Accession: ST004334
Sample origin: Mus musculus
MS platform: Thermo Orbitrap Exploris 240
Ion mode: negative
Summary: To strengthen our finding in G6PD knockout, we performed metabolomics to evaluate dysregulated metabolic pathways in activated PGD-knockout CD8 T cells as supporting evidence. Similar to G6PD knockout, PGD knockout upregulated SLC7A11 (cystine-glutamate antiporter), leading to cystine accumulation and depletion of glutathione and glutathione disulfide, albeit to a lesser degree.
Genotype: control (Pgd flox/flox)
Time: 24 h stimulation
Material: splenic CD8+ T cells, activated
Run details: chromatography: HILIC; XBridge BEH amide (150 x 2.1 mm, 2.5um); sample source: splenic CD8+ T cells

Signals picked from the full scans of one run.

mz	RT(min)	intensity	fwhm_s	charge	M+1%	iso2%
205.053	11.42	5.8e4	22	-	-	-
117.019	11.42	5.1e4	20	-	-	-
277.033	11.42	5.0e4	30	-	-	-
119.038	11.42	4.3e4	14	-	-	-
88.012	11.42	3.9e4	25	-	-	-
239.084	11.42	3.9e4	19	-	-	-
161.051	11.42	3.8e4	10	-	-	-
119.039	11.42	3.6e4	10	-	-	-
359.130	11.42	3.1e4	22	-	-	-
242.052	11.44	5.4e5	29	-	-	-
179.051	11.44	4.2e5	19	1	7	26
549.175	11.44	2.3e5	27	-	-	-
179.047	11.44	6.4e4	24	-	-	-
113.022	11.44	5.1e4	14	-	-	-
193.035	11.44	4.4e4	21	-	-	-
337.055	11.44	4.1e4	28	-	-	-
382.103	11.44	3.3e4	20	-	-	-
113.027	11.44	3.2e4	14	-	-	-
367.089	11.44	3.1e4	21	-	-	-
99.009	11.44	2.9e4	20	-	-	-
368.114	11.47	4.7e5	28	-	-	-
547.169	11.47	3.0e5	28	1	15	-
551.181	11.47	7.2e4	20	-	-	-
175.061	11.47	6.9e4	29	-	-	-
548.179	11.47	4.7e4	21	-	-	-
89.027	11.47	4.6e4	13	-	-	-
177.041	11.47	4.4e4	19	-	-	-
119.033	11.47	3.4e4	10	-	-	-
401.075	11.47	3.4e4	26	-	-	-
546.172	11.49	8.2e4	28	-	-	-
325.077	11.49	3.9e4	35	-	-	-
161.049	11.49	2.9e4	22	-	-	-
205.072	11.51	1.3e5	29	1	9	-
641.091	11.51	4.5e4	35	1	37	-
550.178	11.51	4.3e4	21	-	-	-
114.936	11.51	4.0e4	13	-	-	-
159.066	11.51	3.6e4	13	-	-	-
143.071	11.51	2.9e4	50	-	-	-
121.030	11.54	3.8e5	88	-	-	-
196.059	11.54	2.3e5	19	1	6	-
